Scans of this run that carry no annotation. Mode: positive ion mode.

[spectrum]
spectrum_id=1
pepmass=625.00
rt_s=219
• 107.050 | 6
• 112.112 | 12
• 114.092 | 6
• 289.163 | 10
• 362.242 | 15
• 393.210 | 100
• 394.215 | 20
• 407.190 | 5
• 409.184 | 7
• 506.331 | 12

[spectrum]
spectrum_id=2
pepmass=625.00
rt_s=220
• 107.050 | 17
• 112.112 | 26
• 114.092 | 11
• 124.077 | 8
• 289.163 | 24
• 340.259 | 8
• 362.242 | 31
• 393.210 | 100
• 394.215 | 19
• 506.331 | 28

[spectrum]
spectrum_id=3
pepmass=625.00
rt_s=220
• 107.050 | 60
• 112.113 | 70
• 114.092 | 24
• 124.076 | 19
• 289.163 | 69
• 362.242 | 61
• 393.210 | 100
• 394.216 | 20
• 506.331 | 76
• 507.334 | 20

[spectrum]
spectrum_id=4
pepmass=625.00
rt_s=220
• 91.054 | 21
• 107.050 | 77
• 112.112 | 97
• 114.092 | 27
• 124.076 | 23
• 289.162 | 91
• 362.241 | 49
• 393.208 | 48
• 506.331 | 100
• 507.333 | 25

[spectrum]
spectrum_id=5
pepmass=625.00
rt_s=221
• 91.055 | 21
• 107.050 | 56
• 112.113 | 99
• 114.092 | 23
• 124.076 | 20
• 289.163 | 90
• 362.241 | 24
• 493.300 | 21
• 506.332 | 100
• 507.334 | 26

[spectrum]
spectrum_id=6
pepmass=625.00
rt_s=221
• 91.054 | 18
• 107.050 | 33
• 112.112 | 94
• 114.092 | 19
• 124.076 | 17
• 289.163 | 96
• 303.142 | 16
• 493.300 | 27
• 506.331 | 100
• 507.333 | 27

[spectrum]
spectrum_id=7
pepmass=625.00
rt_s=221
• 107.050 | 14
• 112.112 | 62
• 114.092 | 14
• 124.077 | 12
• 289.163 | 82
• 290.167 | 12
• 303.142 | 11
• 493.299 | 24
• 506.331 | 100
• 507.334 | 27

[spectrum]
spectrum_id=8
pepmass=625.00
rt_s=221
• 112.112 | 41
• 114.092 | 10
• 124.076 | 10
• 289.163 | 63
• 290.167 | 9
• 303.142 | 9
• 484.350 | 7
• 493.299 | 15
• 506.332 | 100
• 507.335 | 26

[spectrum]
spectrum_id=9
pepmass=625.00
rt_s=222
• 112.112 | 35
• 114.092 | 9
• 124.076 | 12
• 289.162 | 55
• 290.166 | 8
• 303.142 | 9
• 484.349 | 8
• 493.300 | 11
• 506.331 | 100
• 507.334 | 25

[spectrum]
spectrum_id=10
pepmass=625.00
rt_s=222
• 96.081 | 9
• 112.112 | 41
• 114.092 | 10
• 124.076 | 16
• 289.162 | 58
• 303.142 | 13
• 413.164 | 9
• 493.299 | 9
• 506.331 | 100
• 507.334 | 26

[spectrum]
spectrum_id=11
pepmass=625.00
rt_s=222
• 96.081 | 13
• 112.112 | 61
• 114.092 | 13
• 124.076 | 22
• 287.111 | 13
• 289.162 | 72
• 303.142 | 17
• 421.278 | 12
• 506.331 | 100
• 507.334 | 25

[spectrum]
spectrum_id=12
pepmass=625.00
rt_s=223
• 96.081 | 16
• 112.112 | 100
• 124.076 | 22
• 287.111 | 19
• 289.163 | 96
• 303.142 | 20
• 421.278 | 18
• 493.299 | 20
• 506.331 | 85
• 507.334 | 22

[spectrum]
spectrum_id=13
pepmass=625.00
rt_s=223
• 112.112 | 100
• 114.092 | 13
• 124.076 | 12
• 287.111 | 14
• 289.163 | 79
• 303.142 | 12
• 421.278 | 13
• 493.300 | 20
• 506.330 | 48
• 507.334 | 12

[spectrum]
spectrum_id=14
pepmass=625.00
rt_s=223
• 83.086 | 11
• 112.112 | 100
• 114.092 | 13
• 289.163 | 77
• 290.167 | 11
• 320.222 | 11
• 356.207 | 12
• 477.231 | 11
• 493.300 | 23
• 506.330 | 45

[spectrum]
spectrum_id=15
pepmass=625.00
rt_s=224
• 112.112 | 100
• 114.092 | 15
• 289.163 | 85
• 290.168 | 13
• 320.222 | 13
• 356.207 | 15
• 477.231 | 12
• 493.300 | 24
• 506.331 | 75
• 507.334 | 20

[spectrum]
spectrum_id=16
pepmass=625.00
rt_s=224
• 112.112 | 83
• 114.092 | 14
• 123.085 | 12
• 276.139 | 16
• 289.163 | 65
• 320.222 | 14
• 356.208 | 14
• 493.300 | 20
• 506.331 | 100
• 507.334 | 26

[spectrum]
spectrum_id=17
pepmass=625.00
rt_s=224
• 112.113 | 68
• 180.102 | 13
• 276.139 | 21
• 289.163 | 45
• 320.222 | 13
• 356.207 | 14
• 477.231 | 13
• 493.299 | 15
• 506.331 | 100
• 507.333 | 25

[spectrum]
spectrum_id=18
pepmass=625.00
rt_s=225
• 107.050 | 18
• 112.112 | 78
• 180.101 | 19
• 276.139 | 31
• 289.163 | 43
• 320.222 | 18
• 356.208 | 17
• 477.231 | 20
• 506.331 | 100
• 507.334 | 26

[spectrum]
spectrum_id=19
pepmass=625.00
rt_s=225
• 107.050 | 28
• 112.112 | 100
• 180.102 | 22
• 276.139 | 30
• 289.163 | 44
• 320.221 | 25
• 421.279 | 35
• 429.159 | 25
• 477.231 | 31
• 506.331 | 80

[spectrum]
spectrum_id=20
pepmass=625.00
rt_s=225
• 107.050 | 29
• 112.113 | 100
• 276.139 | 21
• 289.162 | 44
• 319.173 | 24
• 320.222 | 24
• 421.278 | 37
• 429.159 | 38
• 477.231 | 33
• 506.330 | 40

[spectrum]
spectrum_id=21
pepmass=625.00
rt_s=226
• 107.050 | 26
• 112.112 | 100
• 289.162 | 50
• 319.173 | 30
• 320.221 | 28
• 362.240 | 29
• 363.199 | 21
• 421.278 | 29
• 429.158 | 59
• 477.231 | 35

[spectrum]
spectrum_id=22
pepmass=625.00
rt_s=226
• 112.112 | 100
• 289.162 | 57
• 319.173 | 29
• 320.222 | 30
• 362.241 | 60
• 363.199 | 24
• 429.158 | 64
• 451.215 | 20
• 477.230 | 28
• 493.299 | 22

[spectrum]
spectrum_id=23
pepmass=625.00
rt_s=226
• 112.112 | 96
• 122.097 | 24
• 289.163 | 50
• 319.174 | 21
• 320.223 | 31
• 362.241 | 100
• 363.198 | 22
• 429.159 | 45
• 451.215 | 24
• 493.299 | 23

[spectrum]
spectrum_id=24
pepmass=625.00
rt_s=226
• 112.112 | 67
• 122.097 | 21
• 289.163 | 24
• 320.222 | 21
• 340.259 | 19
• 362.241 | 100
• 363.244 | 18
• 429.158 | 18
• 451.215 | 20
• 493.299 | 16

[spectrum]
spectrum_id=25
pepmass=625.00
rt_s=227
• 112.112 | 53
• 122.097 | 16
• 320.222 | 19
• 322.248 | 13
• 340.258 | 18
• 362.241 | 100
• 363.245 | 18
• 437.235 | 20
• 451.216 | 21
• 493.299 | 16

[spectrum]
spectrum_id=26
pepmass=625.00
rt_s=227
• 112.112 | 50
• 122.096 | 14
• 209.109 | 13
• 320.222 | 18
• 340.259 | 18
• 362.241 | 100
• 363.244 | 19
• 437.236 | 42
• 451.215 | 25
• 493.300 | 23

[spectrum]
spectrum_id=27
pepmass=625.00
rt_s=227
• 112.112 | 48
• 209.108 | 14
• 320.222 | 16
• 340.259 | 19
• 362.242 | 100
• 363.244 | 19
• 437.236 | 76
• 438.240 | 15
• 451.215 | 30
• 493.300 | 27

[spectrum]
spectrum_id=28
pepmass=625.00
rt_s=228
• 112.112 | 37
• 209.108 | 12
• 320.222 | 12
• 340.259 | 16
• 362.241 | 82
• 363.244 | 16
• 437.236 | 100
• 438.239 | 19
• 451.215 | 23
• 493.300 | 20

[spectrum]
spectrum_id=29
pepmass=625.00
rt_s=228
• 112.112 | 26
• 209.108 | 9
• 322.248 | 9
• 340.259 | 13
• 362.241 | 67
• 363.244 | 12
• 437.236 | 100
• 438.239 | 19
• 451.215 | 14
• 493.299 | 10

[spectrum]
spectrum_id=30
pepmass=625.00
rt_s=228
• 112.112 | 21
• 320.222 | 7
• 322.249 | 10
• 340.259 | 14
• 362.242 | 67
• 363.244 | 13
• 437.236 | 100
• 438.240 | 19
• 451.215 | 11
• 453.211 | 8

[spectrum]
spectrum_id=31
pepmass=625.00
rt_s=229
• 112.112 | 18
• 320.222 | 7
• 322.248 | 9
• 340.259 | 14
• 362.241 | 59
• 363.244 | 12
• 437.236 | 100
• 438.239 | 20
• 451.215 | 9
• 453.210 | 7

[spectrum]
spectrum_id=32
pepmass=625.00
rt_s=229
• 112.112 | 15
• 320.222 | 9
• 322.249 | 8
• 340.260 | 11
• 362.242 | 48
• 363.244 | 9
• 437.236 | 100
• 438.239 | 20
• 451.215 | 7
• 453.210 | 7

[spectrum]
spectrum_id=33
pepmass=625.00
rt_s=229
• 112.112 | 13
• 320.222 | 13
• 322.248 | 5
• 340.259 | 7
• 362.241 | 32
• 363.244 | 6
• 437.236 | 100
• 438.239 | 20
• 451.215 | 6
• 453.210 | 7

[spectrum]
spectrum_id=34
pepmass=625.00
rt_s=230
• 112.112 | 13
• 122.097 | 5
• 152.061 | 4
• 209.108 | 4
• 320.222 | 15
• 362.242 | 18
• 437.236 | 100
• 438.240 | 20
• 451.215 | 6
• 453.210 | 8

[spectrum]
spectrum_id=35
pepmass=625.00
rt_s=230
• 106.066 | 5
• 112.112 | 13
• 122.097 | 6
• 209.108 | 5
• 320.222 | 16
• 362.241 | 9
• 437.236 | 100
• 438.239 | 20
• 451.215 | 6
• 453.210 | 7

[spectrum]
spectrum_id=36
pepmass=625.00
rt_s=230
• 106.066 | 6
• 112.113 | 13
• 122.097 | 5
• 209.108 | 7
• 320.223 | 12
• 437.236 | 100
• 437.448 | 4
• 438.240 | 20
• 451.216 | 6
• 453.211 | 8

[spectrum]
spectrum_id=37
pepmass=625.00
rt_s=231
• 106.066 | 8
• 112.113 | 11
• 122.097 | 3
• 133.087 | 4
• 209.108 | 10
• 320.223 | 7
• 437.236 | 100
• 438.240 | 18
• 451.216 | 6
• 453.210 | 9

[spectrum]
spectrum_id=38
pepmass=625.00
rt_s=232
• 112.112 | 15
• 236.129 | 5
• 259.152 | 7
• 320.222 | 5
• 437.236 | 100
• 438.240 | 19
• 443.175 | 6
• 451.215 | 8
• 453.210 | 7
• 507.315 | 6

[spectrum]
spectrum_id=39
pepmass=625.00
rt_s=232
• 112.113 | 38
• 114.092 | 13
• 236.129 | 12
• 259.152 | 19
• 320.221 | 13
• 437.236 | 100
• 438.239 | 18
• 443.174 | 16
• 451.215 | 9
• 507.315 | 17

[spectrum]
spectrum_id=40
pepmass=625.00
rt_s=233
• 112.112 | 100
• 114.092 | 36
• 192.103 | 26
• 236.130 | 24
• 259.152 | 53
• 320.222 | 38
• 437.236 | 99
• 443.174 | 32
• 507.315 | 52
• 619.415 | 25

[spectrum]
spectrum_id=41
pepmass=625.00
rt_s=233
• 112.112 | 100
• 114.091 | 34
• 122.097 | 23
• 164.108 | 22
• 192.102 | 37
• 259.152 | 55
• 320.222 | 38
• 437.235 | 32
• 507.315 | 59
• 619.416 | 30

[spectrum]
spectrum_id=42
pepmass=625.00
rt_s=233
• 112.112 | 100
• 114.092 | 38
• 122.097 | 26
• 150.092 | 24
• 164.107 | 27
• 192.102 | 50
• 259.152 | 63
• 320.222 | 43
• 507.315 | 69
• 619.415 | 35

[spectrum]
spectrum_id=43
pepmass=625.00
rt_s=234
• 112.113 | 100
• 114.092 | 37
• 122.097 | 28
• 150.092 | 26
• 164.108 | 35
• 192.103 | 57
• 259.152 | 68
• 320.222 | 43
• 507.315 | 74
• 619.415 | 40

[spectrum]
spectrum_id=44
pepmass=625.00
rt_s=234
• 112.112 | 100
• 114.092 | 40
• 122.097 | 31
• 150.091 | 30
• 164.107 | 45
• 192.102 | 66
• 259.152 | 63
• 320.222 | 47
• 507.316 | 99
• 619.415 | 47

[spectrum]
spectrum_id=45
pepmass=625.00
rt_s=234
• 112.113 | 73
• 114.092 | 30
• 150.092 | 24
• 164.107 | 31
• 192.102 | 57
• 259.153 | 42
• 320.222 | 37
• 507.316 | 100
• 508.319 | 25
• 619.415 | 36

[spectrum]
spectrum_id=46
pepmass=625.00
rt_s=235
• 112.112 | 52
• 114.092 | 23
• 150.092 | 19
• 192.102 | 46
• 259.152 | 33
• 320.222 | 30
• 333.189 | 19
• 507.316 | 100
• 508.319 | 25
• 619.416 | 29

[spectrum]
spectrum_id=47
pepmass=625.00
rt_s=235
• 112.112 | 51
• 114.092 | 22
• 150.092 | 20
• 192.102 | 45
• 259.152 | 32
• 320.222 | 29
• 333.189 | 27
• 507.315 | 100
• 508.319 | 27
• 619.416 | 29

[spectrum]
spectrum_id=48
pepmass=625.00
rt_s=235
• 112.112 | 57
• 114.092 | 27
• 150.092 | 20
• 192.102 | 44
• 259.152 | 37
• 320.222 | 33
• 333.189 | 40
• 507.315 | 100
• 508.318 | 25
• 619.416 | 34

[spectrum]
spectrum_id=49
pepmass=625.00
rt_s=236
• 112.112 | 73
• 114.092 | 36
• 192.102 | 41
• 259.152 | 39
• 320.222 | 37
• 333.189 | 53
• 395.215 | 32
• 459.170 | 28
• 507.316 | 100
• 619.416 | 49

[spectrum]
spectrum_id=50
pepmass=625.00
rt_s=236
• 112.113 | 94
• 114.092 | 48
• 192.103 | 34
• 259.153 | 44
• 320.222 | 46
• 333.189 | 68
• 395.216 | 46
• 459.169 | 49
• 507.316 | 100
• 619.416 | 78

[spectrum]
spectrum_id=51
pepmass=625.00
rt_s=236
• 112.112 | 93
• 114.092 | 49
• 259.152 | 39
• 320.222 | 46
• 333.189 | 75
• 395.215 | 44
• 459.169 | 57
• 507.315 | 100
• 619.415 | 95
• 620.418 | 32

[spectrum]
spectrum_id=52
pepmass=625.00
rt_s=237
• 112.112 | 87
• 114.092 | 44
• 259.152 | 35
• 320.222 | 52
• 333.188 | 89
• 395.215 | 35
• 459.169 | 44
• 507.315 | 100
• 521.258 | 35
• 619.415 | 88

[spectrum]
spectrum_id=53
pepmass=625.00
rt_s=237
• 112.112 | 73
• 114.092 | 33
• 259.152 | 25
• 320.222 | 56
• 333.189 | 96
• 395.216 | 24
• 507.315 | 100
• 508.318 | 26
• 521.257 | 37
• 619.415 | 70

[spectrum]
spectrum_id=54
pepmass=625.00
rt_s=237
• 112.112 | 56
• 114.092 | 26
• 259.152 | 16
• 320.222 | 67
• 333.189 | 87
• 507.315 | 100
• 508.318 | 24
• 521.257 | 28
• 619.415 | 56
• 620.418 | 18

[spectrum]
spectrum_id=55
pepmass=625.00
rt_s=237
• 110.097 | 16
• 112.112 | 47
• 114.092 | 22
• 320.222 | 78
• 333.189 | 74
• 507.316 | 100
• 508.318 | 26
• 521.257 | 18
• 619.415 | 50
• 620.419 | 17

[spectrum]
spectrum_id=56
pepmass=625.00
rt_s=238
• 110.097 | 15
• 112.112 | 42
• 114.092 | 22
• 320.222 | 74
• 321.225 | 14
• 333.188 | 67
• 507.315 | 100
• 508.318 | 25
• 619.415 | 49
• 620.418 | 16

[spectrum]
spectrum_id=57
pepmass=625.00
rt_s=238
• 110.097 | 13
• 112.112 | 40
• 114.092 | 22
• 320.222 | 58
• 321.225 | 12
• 333.189 | 57
• 507.315 | 100
• 508.318 | 25
• 619.415 | 42
• 620.417 | 13

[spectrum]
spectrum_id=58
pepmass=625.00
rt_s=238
• 112.112 | 42
• 114.092 | 24
• 259.152 | 12
• 320.222 | 38
• 333.189 | 54
• 347.168 | 14
• 395.215 | 14
• 507.315 | 100
• 508.318 | 26
• 619.415 | 35

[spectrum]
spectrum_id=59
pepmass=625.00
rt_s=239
• 112.112 | 45
• 114.092 | 22
• 320.222 | 24
• 333.188 | 56
• 347.168 | 17
• 395.215 | 15
• 481.261 | 15
• 507.315 | 100
• 508.318 | 25
• 619.415 | 31

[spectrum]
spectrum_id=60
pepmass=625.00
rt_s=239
• 112.112 | 50
• 114.092 | 22
• 333.189 | 62
• 347.168 | 19
• 395.216 | 18
• 481.262 | 39
• 495.241 | 19
• 507.315 | 100
• 508.318 | 25
• 619.416 | 33

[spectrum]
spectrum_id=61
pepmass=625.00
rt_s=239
• 112.112 | 52
• 114.092 | 19
• 333.189 | 59
• 395.216 | 21
• 481.262 | 84
• 482.265 | 18
• 495.242 | 25
• 507.315 | 100
• 508.318 | 25
• 619.415 | 36

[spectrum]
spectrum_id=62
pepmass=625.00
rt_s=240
• 112.112 | 31
• 114.092 | 12
• 333.189 | 34
• 395.215 | 13
• 481.262 | 100
• 482.266 | 21
• 495.241 | 19
• 507.315 | 80
• 508.318 | 21
• 619.415 | 29

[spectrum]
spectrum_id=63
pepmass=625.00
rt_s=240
• 112.112 | 21
• 114.092 | 9
• 333.189 | 18
• 481.262 | 100
• 482.266 | 21
• 495.242 | 12
• 507.316 | 75
• 508.319 | 19
• 619.416 | 26
• 620.419 | 8

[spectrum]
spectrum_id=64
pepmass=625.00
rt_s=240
• 112.113 | 16
• 114.092 | 7
• 333.189 | 10
• 481.262 | 100
• 482.266 | 21
• 495.242 | 9
• 497.236 | 8
• 507.315 | 71
• 508.318 | 18
• 619.415 | 23

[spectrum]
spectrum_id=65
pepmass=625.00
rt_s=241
• 112.112 | 14
• 114.092 | 6
• 481.262 | 100
• 482.266 | 21
• 495.242 | 8
• 497.236 | 8
• 507.316 | 62
• 508.319 | 15
• 619.416 | 21
• 620.419 | 7

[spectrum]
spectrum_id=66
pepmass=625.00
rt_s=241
• 112.112 | 12
• 114.092 | 6
• 481.262 | 100
• 482.266 | 21
• 495.242 | 7
• 497.236 | 8
• 507.315 | 48
• 508.318 | 12
• 619.415 | 21
• 620.418 | 7

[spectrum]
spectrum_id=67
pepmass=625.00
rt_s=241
• 112.113 | 14
• 114.092 | 6
• 481.262 | 100
• 482.266 | 21
• 495.242 | 7
• 497.236 | 8
• 507.315 | 37
• 508.319 | 9
• 619.416 | 20
• 620.419 | 7

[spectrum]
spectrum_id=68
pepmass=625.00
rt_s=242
• 112.113 | 14
• 114.092 | 6
• 333.189 | 6
• 481.262 | 100
• 482.266 | 21
• 495.242 | 6
• 497.236 | 9
• 507.316 | 33
• 508.319 | 8
• 619.416 | 19

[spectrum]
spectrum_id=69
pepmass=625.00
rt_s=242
• 112.112 | 14
• 114.092 | 6
• 146.061 | 9
• 333.189 | 6
• 481.263 | 100
• 482.267 | 17
• 497.236 | 10
• 507.316 | 29
• 508.319 | 7
• 619.416 | 18

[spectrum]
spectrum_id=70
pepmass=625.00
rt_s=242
• 112.112 | 11
• 114.091 | 5
• 133.087 | 5
• 146.060 | 9
• 481.263 | 100
• 482.266 | 17
• 497.236 | 12
• 507.315 | 20
• 619.415 | 15
• 620.418 | 5

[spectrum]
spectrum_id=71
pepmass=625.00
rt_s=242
• 112.112 | 7
• 114.092 | 4
• 133.086 | 5
• 146.061 | 5
• 481.262 | 100
• 482.266 | 18
• 495.242 | 4
• 497.236 | 11
• 507.316 | 12
• 619.416 | 10

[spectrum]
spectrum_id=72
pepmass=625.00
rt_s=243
• 112.113 | 6
• 122.097 | 3
• 133.087 | 3
• 481.262 | 100
• 482.266 | 18
• 483.272 | 3
• 495.242 | 5
• 497.237 | 7
• 507.316 | 11
• 619.416 | 5

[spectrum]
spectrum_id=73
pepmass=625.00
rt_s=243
• 112.112 | 9
• 114.092 | 4
• 122.097 | 5
• 481.262 | 100
• 482.266 | 20
• 495.241 | 6
• 497.236 | 6
• 507.315 | 20
• 508.318 | 5
• 619.416 | 7

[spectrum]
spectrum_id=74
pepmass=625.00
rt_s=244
• 103.055 | 12
• 112.112 | 28
• 114.092 | 15
• 122.097 | 16
• 336.226 | 12
• 481.262 | 100
• 482.266 | 21
• 507.316 | 67
• 508.319 | 17
• 619.416 | 22

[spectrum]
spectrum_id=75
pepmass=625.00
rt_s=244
• 103.055 | 15
• 112.113 | 51
• 114.092 | 29
• 122.097 | 20
• 336.226 | 28
• 481.262 | 70
• 482.265 | 14
• 507.316 | 100
• 508.319 | 25
• 619.415 | 39

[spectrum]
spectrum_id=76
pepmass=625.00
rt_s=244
• 112.112 | 78
• 114.092 | 52
• 122.097 | 19
• 336.226 | 61
• 481.262 | 35
• 507.316 | 100
• 508.317 | 24
• 606.383 | 20
• 619.415 | 53
• 620.418 | 18

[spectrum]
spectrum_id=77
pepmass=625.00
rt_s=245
• 112.112 | 94
• 114.092 | 71
• 336.226 | 100
• 337.226 | 22
• 507.315 | 62
• 520.347 | 19
• 534.360 | 19
• 606.384 | 19
• 619.414 | 56
• 620.417 | 17

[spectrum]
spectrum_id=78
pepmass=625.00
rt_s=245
• 112.113 | 89
• 114.092 | 65
• 336.226 | 100
• 337.227 | 20
• 489.181 | 15
• 507.315 | 27
• 534.361 | 19
• 565.285 | 17
• 606.384 | 16
• 619.415 | 45

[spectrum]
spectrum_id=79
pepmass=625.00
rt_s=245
• 112.112 | 100
• 114.092 | 58
• 123.082 | 16
• 336.226 | 90
• 337.227 | 18
• 489.180 | 24
• 534.362 | 26
• 565.285 | 24
• 606.383 | 18
• 619.415 | 45

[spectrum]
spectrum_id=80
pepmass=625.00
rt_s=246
• 91.054 | 15
• 112.112 | 100
• 114.092 | 42
• 123.083 | 16
• 336.226 | 56
• 489.180 | 40
• 534.362 | 27
• 565.285 | 28
• 606.384 | 23
• 619.415 | 42

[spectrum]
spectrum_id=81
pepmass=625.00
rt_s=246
• 112.112 | 100
• 114.092 | 31
• 120.081 | 17
• 123.083 | 18
• 336.225 | 29
• 489.179 | 60
• 534.362 | 25
• 565.284 | 30
• 606.384 | 33
• 619.415 | 49

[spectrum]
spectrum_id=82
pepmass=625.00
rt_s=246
• 112.112 | 100
• 114.091 | 24
• 120.081 | 18
• 475.326 | 19
• 489.179 | 57
• 534.362 | 21
• 565.283 | 31
• 606.384 | 37
• 619.415 | 79
• 620.418 | 27

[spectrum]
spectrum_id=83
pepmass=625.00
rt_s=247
• 112.112 | 93
• 114.092 | 20
• 303.178 | 26
• 475.325 | 29
• 489.180 | 35
• 494.284 | 21
• 565.284 | 31
• 606.383 | 31
• 619.415 | 100
• 620.418 | 33

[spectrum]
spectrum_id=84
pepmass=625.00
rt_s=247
• 112.113 | 99
• 114.092 | 21
• 120.081 | 22
• 303.178 | 42
• 475.325 | 42
• 494.284 | 22
• 565.284 | 34
• 606.384 | 27
• 619.415 | 100
• 620.418 | 33

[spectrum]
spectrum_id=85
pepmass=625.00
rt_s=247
• 112.112 | 100
• 114.091 | 22
• 120.081 | 24
• 303.178 | 61
• 475.325 | 53
• 494.283 | 24
• 565.283 | 45
• 606.384 | 28
• 619.415 | 79
• 620.417 | 27

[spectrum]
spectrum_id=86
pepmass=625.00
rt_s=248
• 112.113 | 100
• 114.092 | 21
• 120.081 | 23
• 303.178 | 83
• 475.325 | 60
• 534.363 | 19
• 565.284 | 54
• 606.384 | 29
• 619.415 | 52
• 620.417 | 19

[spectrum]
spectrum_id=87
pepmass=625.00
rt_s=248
• 112.113 | 88
• 114.092 | 20
• 120.081 | 18
• 303.178 | 100
• 475.326 | 69
• 476.328 | 17
• 534.363 | 17
• 565.284 | 51
• 606.383 | 31
• 619.414 | 26

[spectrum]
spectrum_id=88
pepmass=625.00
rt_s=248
• 91.054 | 14
• 112.112 | 66
• 114.092 | 16
• 120.081 | 12
• 303.178 | 100
• 304.182 | 16
• 475.325 | 75
• 476.328 | 19
• 565.283 | 32
• 606.383 | 28

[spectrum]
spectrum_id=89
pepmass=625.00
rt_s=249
• 91.055 | 12
• 112.112 | 50
• 114.092 | 13
• 303.178 | 100
• 304.183 | 15
• 461.274 | 11
• 475.326 | 80
• 476.329 | 21
• 565.283 | 15
• 606.384 | 22

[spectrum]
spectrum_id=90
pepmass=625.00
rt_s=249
• 112.112 | 45
• 114.092 | 11
• 130.052 | 11
• 303.178 | 100
• 304.183 | 15
• 377.215 | 13
• 475.326 | 76
• 476.329 | 19
• 503.195 | 11
• 606.383 | 18

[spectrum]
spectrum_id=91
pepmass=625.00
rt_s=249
• 112.112 | 43
• 130.051 | 14
• 212.128 | 12
• 303.178 | 100
• 304.183 | 14
• 377.215 | 16
• 475.326 | 62
• 476.329 | 16
• 503.195 | 14
• 606.384 | 17

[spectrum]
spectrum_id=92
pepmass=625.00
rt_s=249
• 112.112 | 50
• 130.051 | 19
• 212.128 | 16
• 303.178 | 100
• 304.182 | 15
• 377.215 | 21
• 475.325 | 47
• 503.195 | 17
• 525.287 | 12
• 606.383 | 16

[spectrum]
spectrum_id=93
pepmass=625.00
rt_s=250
• 112.113 | 52
• 130.051 | 20
• 212.129 | 18
• 303.178 | 100
• 377.215 | 24
• 475.326 | 27
• 503.196 | 15
• 525.288 | 36
• 539.268 | 17
• 606.384 | 15

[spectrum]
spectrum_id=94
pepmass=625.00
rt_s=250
• 112.113 | 51
• 130.051 | 15
• 212.128 | 14
• 303.178 | 100
• 304.183 | 15
• 317.157 | 13
• 377.215 | 27
• 525.288 | 77
• 526.292 | 18
• 539.267 | 22

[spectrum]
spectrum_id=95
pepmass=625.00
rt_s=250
• 112.112 | 38
• 114.091 | 9
• 303.178 | 79
• 304.182 | 11
• 317.157 | 11
• 377.215 | 24
• 525.288 | 100
• 526.291 | 23
• 539.267 | 18
• 541.262 | 11

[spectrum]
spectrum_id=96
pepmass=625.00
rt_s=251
• 112.112 | 23
• 114.092 | 6
• 303.178 | 56
• 304.182 | 8
• 317.157 | 7
• 377.215 | 20
• 525.288 | 100
• 526.292 | 23
• 539.268 | 11
• 541.263 | 11

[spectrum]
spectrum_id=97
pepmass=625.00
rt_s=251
• 112.112 | 17
• 303.178 | 43
• 304.182 | 6
• 317.158 | 5
• 377.215 | 17
• 503.194 | 6
• 525.288 | 100
• 526.292 | 23
• 539.267 | 9
• 541.263 | 11

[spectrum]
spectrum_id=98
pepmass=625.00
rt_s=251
• 112.112 | 16
• 303.178 | 38
• 304.182 | 6
• 377.215 | 15
• 503.195 | 7
• 525.288 | 100
• 526.291 | 22
• 527.293 | 5
• 539.267 | 7
• 541.262 | 12

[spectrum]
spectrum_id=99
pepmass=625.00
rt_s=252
• 112.112 | 16
• 303.178 | 38
• 304.182 | 6
• 377.215 | 15
• 503.195 | 8
• 525.288 | 100
• 526.292 | 23
• 527.294 | 5
• 539.268 | 7
• 541.262 | 12

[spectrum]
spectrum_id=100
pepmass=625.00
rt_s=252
• 112.112 | 16
• 303.178 | 39
• 304.182 | 6
• 317.157 | 5
• 377.215 | 14
• 503.195 | 6
• 525.288 | 100
• 526.292 | 22
• 539.268 | 7
• 541.262 | 12

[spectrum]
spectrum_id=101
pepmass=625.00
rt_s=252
• 112.113 | 15
• 303.178 | 36
• 304.182 | 6
• 317.158 | 5
• 377.215 | 14
• 525.288 | 100
• 526.292 | 23
• 527.293 | 5
• 539.268 | 5
• 541.262 | 12

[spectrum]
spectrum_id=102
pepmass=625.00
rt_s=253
• 112.112 | 14
• 133.087 | 5
• 303.178 | 33
• 304.182 | 5
• 317.157 | 5
• 377.215 | 13
• 525.288 | 100
• 526.291 | 18
• 539.268 | 5
• 541.262 | 16

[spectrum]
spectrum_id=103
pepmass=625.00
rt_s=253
• 112.112 | 10
• 133.087 | 5
• 135.081 | 4
• 303.178 | 19
• 377.215 | 8
• 525.288 | 100
• 526.293 | 21
• 527.295 | 3
• 539.267 | 4
• 541.262 | 15

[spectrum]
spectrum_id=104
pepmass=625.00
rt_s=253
• 112.112 | 7
• 133.086 | 4
• 135.081 | 4
• 303.178 | 10
• 377.214 | 5
• 525.288 | 100
• 526.292 | 20
• 527.295 | 3
• 539.267 | 4
• 541.262 | 11

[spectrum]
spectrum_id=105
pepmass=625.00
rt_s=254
• 112.112 | 8
• 135.081 | 6
• 303.178 | 12
• 377.215 | 6
• 475.325 | 8
• 525.288 | 100
• 526.292 | 23
• 539.268 | 6
• 541.262 | 8
• 620.399 | 7

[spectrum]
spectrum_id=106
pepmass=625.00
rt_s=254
• 112.112 | 27
• 135.081 | 19
• 303.178 | 38
• 377.215 | 13
• 475.326 | 36
• 525.288 | 100
• 526.291 | 22
• 539.267 | 13
• 541.262 | 12
• 620.399 | 20

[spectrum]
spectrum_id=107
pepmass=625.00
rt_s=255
• 112.112 | 58
• 114.092 | 18
• 135.081 | 44
• 303.178 | 82
• 377.215 | 23
• 475.325 | 100
• 476.328 | 26
• 525.288 | 89
• 526.291 | 19
• 620.399 | 39

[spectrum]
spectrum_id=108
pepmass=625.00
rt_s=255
• 112.112 | 43
• 135.081 | 41
• 303.178 | 54
• 320.223 | 14
• 377.215 | 15
• 453.343 | 12
• 475.326 | 100
• 476.329 | 26
• 525.288 | 22
• 620.399 | 27

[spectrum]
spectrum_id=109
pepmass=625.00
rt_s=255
• 112.112 | 30
• 135.081 | 36
• 303.178 | 33
• 320.222 | 11
• 377.215 | 12
• 453.344 | 12
• 475.326 | 100
• 476.329 | 26
• 519.190 | 13
• 620.399 | 19

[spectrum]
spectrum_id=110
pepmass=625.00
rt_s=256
• 112.112 | 22
• 135.081 | 27
• 303.178 | 19
• 320.223 | 9
• 377.215 | 9
• 453.344 | 11
• 475.326 | 100
• 476.329 | 26
• 519.190 | 14
• 620.399 | 17

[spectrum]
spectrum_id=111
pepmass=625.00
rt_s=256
• 112.112 | 21
• 135.081 | 19
• 303.178 | 13
• 320.222 | 9
• 453.343 | 10
• 475.326 | 100
• 476.329 | 26
• 519.190 | 13
• 620.399 | 22
• 621.403 | 7

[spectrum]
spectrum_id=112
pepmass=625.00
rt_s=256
• 112.112 | 23
• 135.081 | 14
• 303.178 | 11
• 320.223 | 11
• 365.121 | 10
• 475.325 | 100
• 476.329 | 26
• 519.190 | 10
• 620.399 | 31
• 621.402 | 10

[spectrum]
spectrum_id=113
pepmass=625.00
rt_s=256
• 112.113 | 27
• 149.024 | 10
• 303.179 | 11
• 320.223 | 13
• 365.121 | 21
• 475.326 | 100
• 476.329 | 25
• 609.310 | 10
• 620.399 | 44
• 621.403 | 15

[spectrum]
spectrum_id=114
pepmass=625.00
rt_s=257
• 112.112 | 30
• 149.024 | 12
• 303.178 | 12
• 320.222 | 15
• 365.121 | 37
• 475.325 | 100
• 476.329 | 26
• 609.310 | 14
• 620.399 | 55
• 621.402 | 18

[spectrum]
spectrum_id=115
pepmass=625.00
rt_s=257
• 112.112 | 33
• 149.024 | 14
• 303.178 | 12
• 320.222 | 18
• 365.121 | 54
• 475.325 | 100
• 476.328 | 26
• 609.309 | 20
• 620.399 | 67
• 621.403 | 22

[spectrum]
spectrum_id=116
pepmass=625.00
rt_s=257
• 112.112 | 39
• 149.024 | 19
• 320.222 | 27
• 365.121 | 81
• 475.325 | 100
• 476.329 | 25
• 508.299 | 18
• 609.310 | 29
• 620.399 | 82
• 621.402 | 26

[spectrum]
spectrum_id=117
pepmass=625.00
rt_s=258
• 112.112 | 48
• 149.024 | 23
• 230.190 | 30
• 320.222 | 42
• 365.121 | 100
• 475.325 | 88
• 508.299 | 36
• 609.309 | 32
• 620.399 | 99
• 621.402 | 32

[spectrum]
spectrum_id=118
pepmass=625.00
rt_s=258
• 112.112 | 43
• 216.175 | 27
• 230.191 | 39
• 231.197 | 23
• 320.222 | 49
• 365.121 | 88
• 475.325 | 58
• 508.299 | 45
• 620.399 | 100
• 621.402 | 32

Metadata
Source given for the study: cover crops
Preparation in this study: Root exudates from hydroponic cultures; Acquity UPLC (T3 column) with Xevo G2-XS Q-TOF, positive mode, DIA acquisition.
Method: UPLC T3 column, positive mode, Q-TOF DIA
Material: root exudate
Setting: hydroponic
Dataset: CoverCrop RootExudates LCMS/MS DIA
Keywords: cover crops, root exudates
